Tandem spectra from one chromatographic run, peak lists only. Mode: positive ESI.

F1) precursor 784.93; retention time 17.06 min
50-100%: 599.80
10-50%: 504.61 520.65 502.70 631.25 439.58
0-10%: 698.83 349.49 734.76 601.77

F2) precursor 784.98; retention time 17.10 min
50-100%: 599.72
10-50%: 504.60 520.71 601.98
0-10%: 502.64 522.63 755.85 439.51 741.90

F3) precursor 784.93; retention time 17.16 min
50-100%: 599.62
10-50%: 504.59 520.60 502.52 522.63
0-10%: 600.87 602.01 709.58 423.86 433.80

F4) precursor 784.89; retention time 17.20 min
50-100%: 599.73
10-50%: 502.58 504.56 522.65
0-10%: 309.15 520.50 443.68 724.64 767.45 669.26

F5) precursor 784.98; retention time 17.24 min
50-100%: 599.92
10-50%: 522.65 504.70 502.72
0-10%: 520.77 502.08 325.13 394.45 742.80

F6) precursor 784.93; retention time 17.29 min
50-100%: 599.83
10-50%: 520.52 502.64 504.72 601.90
0-10%: 686.77 522.27 585.94 722.02 616.24

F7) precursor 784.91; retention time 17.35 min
50-100%: 599.86 504.54
10-50%: 502.29 522.71 520.61
0-10%: 609.37 685.84 712.69 445.51 337.24

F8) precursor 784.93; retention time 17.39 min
50-100%: 599.75 504.47
10-50%: 502.60 522.75 710.29 712.70 505.29 728.63 480.21 729.59

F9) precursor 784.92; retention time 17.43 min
50-100%: 599.85 504.62
10-50%: 520.57 502.69 601.93 747.40 706.92 439.63 522.44 726.59

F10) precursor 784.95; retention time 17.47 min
50-100%: 599.77 504.66
10-50%: 502.48 601.92 522.69 520.73 439.41 729.72
0-10%: 697.93 528.73

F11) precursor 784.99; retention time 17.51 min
50-100%: 599.81
10-50%: 504.54 502.65 522.74 446.67 766.87 537.78
0-10%: 520.66 769.46 713.86

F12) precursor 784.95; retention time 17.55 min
50-100%: 599.73 504.64
10-50%: 502.65 738.40 522.59 520.46 741.78 712.42
0-10%: 505.45 601.86

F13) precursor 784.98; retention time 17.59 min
50-100%: 599.73
10-50%: 520.63 522.51 502.61 504.58
0-10%: 610.28 669.96 767.66 601.94 439.26

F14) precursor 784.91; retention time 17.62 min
50-100%: 599.74 504.59
10-50%: 502.56 713.59 767.66 522.58 766.63 711.56 729.55 520.61

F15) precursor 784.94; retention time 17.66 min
50-100%: 599.90
10-50%: 504.65 502.64 713.70 729.65 520.45 767.66 522.58 716.27 711.45

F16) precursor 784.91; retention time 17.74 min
50-100%: 599.77 502.54 504.58
10-50%: 729.63 520.49 522.52 725.89 601.96 767.98
0-10%: 394.50

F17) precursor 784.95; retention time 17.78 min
50-100%: 599.81
10-50%: 504.68 439.52 522.66 502.50 520.50 729.72
0-10%: 717.14 713.50 767.74

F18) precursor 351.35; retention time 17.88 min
50-100%: 297.13 333.24 309.21
10-50%: 323.25 336.26 298.18 334.31 322.26 310.30 281.22

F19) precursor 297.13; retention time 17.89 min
50-100%: 282.14
10-50%: 269.22 165.04 283.21
0-10%: 297.15 241.21 254.29 134.91 270.10 132.85

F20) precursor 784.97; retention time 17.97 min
50-100%: 599.92 504.63
10-50%: 502.70 520.55 725.62 522.68
0-10%: 601.63 752.51 505.41 443.31

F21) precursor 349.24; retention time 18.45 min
50-100%: 331.24
10-50%: 213.03 187.04
0-10%: 307.31 303.22 332.25 295.15

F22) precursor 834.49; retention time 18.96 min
50-100%: 371.17 355.21 429.28 445.26
10-50%: 358.92 285.10 269.01 299.00 325.15 447.00

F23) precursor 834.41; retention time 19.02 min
50-100%: 355.23 371.16 429.29 445.20
10-50%: 358.94 285.11 269.11 298.92 341.21 325.15

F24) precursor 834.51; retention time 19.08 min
50-100%: 371.15 429.31 355.18 445.18
10-50%: 358.92 285.00 269.00 298.93 325.13 341.21

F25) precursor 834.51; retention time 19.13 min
50-100%: 371.22 355.26 429.31 445.30 358.87
10-50%: 285.09 269.11 298.92 341.14 325.16

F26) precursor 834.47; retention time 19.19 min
50-100%: 371.22 355.23 429.23 445.30 358.99
10-50%: 269.12 285.10 298.89 325.08 341.14

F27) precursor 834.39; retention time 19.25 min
50-100%: 371.15 355.19 429.23 445.24 359.06
10-50%: 285.09 269.04 299.05 447.10 341.14

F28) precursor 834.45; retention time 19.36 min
50-100%: 371.17 429.30 355.18 445.22 358.95
10-50%: 285.12 269.09 298.96 341.14 325.15

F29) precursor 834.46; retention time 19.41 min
50-100%: 371.17 429.23 355.24 445.23 359.00
10-50%: 268.96 285.07 341.08 298.89 325.07

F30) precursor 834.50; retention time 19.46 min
50-100%: 371.24 429.30 355.16 445.21
10-50%: 359.04 285.11 269.01 341.15 299.04 325.17

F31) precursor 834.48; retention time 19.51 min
50-100%: 371.24 355.20 429.33 445.23
10-50%: 358.93 285.09 269.04 325.16 341.11
0-10%: 447.13

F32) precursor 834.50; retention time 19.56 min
50-100%: 371.22 355.20 429.24 445.23
10-50%: 359.07 285.09 269.05 299.05 325.19 447.09

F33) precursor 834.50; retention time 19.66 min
50-100%: 371.16 355.24 429.34 445.29
10-50%: 358.88 285.03 269.01 298.93 446.93 341.15

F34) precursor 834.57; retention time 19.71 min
50-100%: 371.19 355.26 429.31 445.20 358.97
10-50%: 285.10 269.03 298.89 341.16 325.13

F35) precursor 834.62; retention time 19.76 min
50-100%: 371.19 429.25 355.19 445.32 358.90
10-50%: 269.04 285.13 341.15 299.04 325.17

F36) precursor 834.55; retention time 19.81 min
50-100%: 371.24 355.29 429.24 445.26 358.84
10-50%: 285.12 269.13 298.93 341.22 325.07

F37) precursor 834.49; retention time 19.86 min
50-100%: 371.15 355.19 429.30 445.24
10-50%: 359.06 285.01 269.14 298.99 341.18
0-10%: 325.14

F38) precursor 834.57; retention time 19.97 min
50-100%: 371.20 355.21 429.23 445.30
10-50%: 358.95 269.12 285.11 298.99 341.18
0-10%: 325.17

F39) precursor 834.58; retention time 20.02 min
50-100%: 371.23 355.21 429.26
10-50%: 445.21 358.93 285.09 269.01 298.94 341.21 325.09

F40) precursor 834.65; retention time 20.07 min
50-100%: 371.17 355.27 429.28 445.25
10-50%: 358.91 285.03 269.10 299.02 341.18
0-10%: 325.15

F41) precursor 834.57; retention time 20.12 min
50-100%: 371.19 355.29 429.22
10-50%: 445.20 358.92 285.05 269.11 298.96 341.12 325.17

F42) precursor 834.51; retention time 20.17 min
50-100%: 355.25 371.15 429.23 445.20 358.99
10-50%: 268.98 284.97 298.89 325.12 341.22

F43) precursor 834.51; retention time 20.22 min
50-100%: 355.29 371.25 429.24 445.19 359.04
10-50%: 285.03 269.05 341.21 299.08 325.07

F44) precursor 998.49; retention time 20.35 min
50-100%: 963.33 429.25 355.26 503.30
10-50%: 359.01 962.66 371.24 325.11 445.17 281.25

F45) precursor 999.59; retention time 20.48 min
50-100%: 429.22 963.24 503.23 355.24
10-50%: 358.88 371.15 445.17 964.31 325.12 281.15

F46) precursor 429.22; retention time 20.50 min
50-100%: 359.09
10-50%: 358.43 341.21
0-10%: 343.14

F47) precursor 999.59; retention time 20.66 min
50-100%: 429.25 963.22 503.22 355.20
10-50%: 358.89 371.19 445.33 281.24 325.13
0-10%: 962.54

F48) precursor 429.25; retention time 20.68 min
50-100%: 359.02
10-50%: 341.24 358.32

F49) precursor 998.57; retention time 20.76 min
50-100%: 963.31 429.32 503.23 355.23
10-50%: 358.85 445.20 371.20 962.51 325.07 281.11

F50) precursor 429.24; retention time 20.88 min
50-100%: 359.03
10-50%: 341.20 358.29

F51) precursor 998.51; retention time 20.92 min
50-100%: 963.34 429.28 503.32 355.22
10-50%: 358.92 962.62 371.17 445.23 325.15 281.19

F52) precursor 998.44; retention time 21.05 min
50-100%: 963.22 429.27 503.35
10-50%: 355.20 358.99 371.22 325.23 962.61 281.21 445.25

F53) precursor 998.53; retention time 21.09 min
50-100%: 963.15 429.27
10-50%: 503.27 355.21 358.89 445.23 371.23 325.20
0-10%: 281.17 341.07

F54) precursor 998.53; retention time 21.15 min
50-100%: 963.20 429.31 503.27
10-50%: 355.22 371.28 359.07 445.25 281.12 325.19 962.58

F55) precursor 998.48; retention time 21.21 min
50-100%: 963.23 429.33 503.18
10-50%: 355.24 359.07 281.16 445.32 371.24 325.11
0-10%: 345.09

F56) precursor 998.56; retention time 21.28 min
50-100%: 429.30 963.37 503.25 355.26
10-50%: 359.05 962.70 371.14 445.30 325.15 281.18

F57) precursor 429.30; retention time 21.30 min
50-100%: 359.08
10-50%: 341.23 358.35
0-10%: 343.19

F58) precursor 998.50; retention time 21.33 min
50-100%: 963.37 429.31 355.19 503.23
10-50%: 359.05 371.22 445.30 281.25 325.15 962.60

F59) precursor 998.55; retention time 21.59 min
50-100%: 963.28 429.24 503.21 355.28
10-50%: 358.84 445.22 371.26 962.50 325.13 341.20

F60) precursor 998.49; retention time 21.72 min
50-100%: 963.34 429.31 503.29 355.27
10-50%: 358.95 962.60 445.32 281.18 371.24 325.08

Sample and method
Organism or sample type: Maclura tricuspidata
MS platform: LCQ Fleet
Preparation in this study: LCQ Fleet ion trap LC-MS of isolated compounds.
Run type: standard
Method: LCQ Fleet
Project: Cudrania
Tags: Cudrania
